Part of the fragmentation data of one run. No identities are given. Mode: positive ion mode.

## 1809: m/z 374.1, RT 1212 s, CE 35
strong (>30%): 147.1
medium (5-30%): 338.2 339.0 356.0 356.7
weak (<5%): 119.1 337.4

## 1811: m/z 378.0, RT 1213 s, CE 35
strong (>30%): 310.0

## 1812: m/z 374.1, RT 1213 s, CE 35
strong (>30%): 147.0 338.9 356.7
weak (<5%): 119.1 337.0 337.9 355.6

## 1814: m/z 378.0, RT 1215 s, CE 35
strong (>30%): 310.0

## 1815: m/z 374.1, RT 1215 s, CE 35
strong (>30%): 147.1 338.9
medium (5-30%): 119.1 355.7 356.5
weak (<5%): 337.9

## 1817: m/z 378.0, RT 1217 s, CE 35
strong (>30%): 310.0

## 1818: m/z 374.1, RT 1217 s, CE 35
strong (>30%): 147.0 338.9
medium (5-30%): 356.6
weak (<5%): 119.2 337.7 355.7

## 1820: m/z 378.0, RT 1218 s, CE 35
strong (>30%): 310.0

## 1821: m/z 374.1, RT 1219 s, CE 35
strong (>30%): 147.1 356.6
medium (5-30%): 119.0 338.8
weak (<5%): 253.2 285.1 314.3 328.2 330.2 331.3 333.1 336.4 337.7 355.4

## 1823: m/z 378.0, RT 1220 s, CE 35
strong (>30%): 310.0

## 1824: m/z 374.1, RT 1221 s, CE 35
strong (>30%): 147.1 355.9
medium (5-30%): 203.3 285.1 327.5 328.5 329.4 330.3 333.1 338.4 339.1 344.1 356.9 359.9 364.8
weak (<5%): 162.4 194.2 212.1 243.2 271.1 346.0 369.3

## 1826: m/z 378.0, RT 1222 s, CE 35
strong (>30%): 310.0

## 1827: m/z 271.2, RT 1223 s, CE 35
strong (>30%): 243.1 253.2
medium (5-30%): 135.2 141.2 157.1 177.1 179.1 203.1 204.9 207.8 209.1 215.2 225.1 226.0 227.1 229.1 230.1 235.2 248.4 256.1 261.6 262.5

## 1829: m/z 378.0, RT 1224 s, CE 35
strong (>30%): 309.9

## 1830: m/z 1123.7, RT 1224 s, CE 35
strong (>30%): 1065.6
medium (5-30%): 994.6 1105.7
weak (<5%): 863.5 898.6 948.6 1037.7 1061.7 1066.6 1095.6

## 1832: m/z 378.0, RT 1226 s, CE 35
strong (>30%): 310.0

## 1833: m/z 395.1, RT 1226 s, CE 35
strong (>30%): 233.1
medium (5-30%): 185.1 215.1 377.2

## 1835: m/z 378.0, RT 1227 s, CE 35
strong (>30%): 310.0

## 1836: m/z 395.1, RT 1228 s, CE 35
strong (>30%): 233.0
medium (5-30%): 185.1 215.0 377.1

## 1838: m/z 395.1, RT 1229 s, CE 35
strong (>30%): 233.0
medium (5-30%): 185.0 215.1 377.1

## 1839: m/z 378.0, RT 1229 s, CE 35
strong (>30%): 310.0

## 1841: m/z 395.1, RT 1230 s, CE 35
strong (>30%): 233.0
medium (5-30%): 185.1 215.1 377.1

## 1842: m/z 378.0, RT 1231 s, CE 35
strong (>30%): 310.0

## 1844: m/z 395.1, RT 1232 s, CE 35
strong (>30%): 233.0
medium (5-30%): 185.0 215.1 377.1

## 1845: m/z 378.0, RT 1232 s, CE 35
strong (>30%): 310.0

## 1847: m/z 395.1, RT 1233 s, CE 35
strong (>30%): 233.0
medium (5-30%): 185.0 215.1 377.2

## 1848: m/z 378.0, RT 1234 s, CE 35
strong (>30%): 310.0

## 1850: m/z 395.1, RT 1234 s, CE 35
strong (>30%): 233.0
medium (5-30%): 185.1 215.1 377.1

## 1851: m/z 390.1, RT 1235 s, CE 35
strong (>30%): 372.7
medium (5-30%): 163.1 211.0 308.0 354.9 372.0
weak (<5%): 193.1 289.1 290.2 322.1 344.1 353.7 354.3 366.7 381.3

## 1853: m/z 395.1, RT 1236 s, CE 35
strong (>30%): 233.0
medium (5-30%): 185.0 215.1 377.1

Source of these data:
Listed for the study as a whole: Glycyrrhiza glabra, Glycyrrhiza pallidiflora, Glycyrrhiza uralensis
Mass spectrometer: LTQ-FT (Thermo Fisher Scientific)
This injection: isolate: KDRI2022_SE34_GU0001; tissue: leaf; organism: Glycyrrhiza uralensis
Title: Comparison of leaf metabolits among Glycyrrhiza species
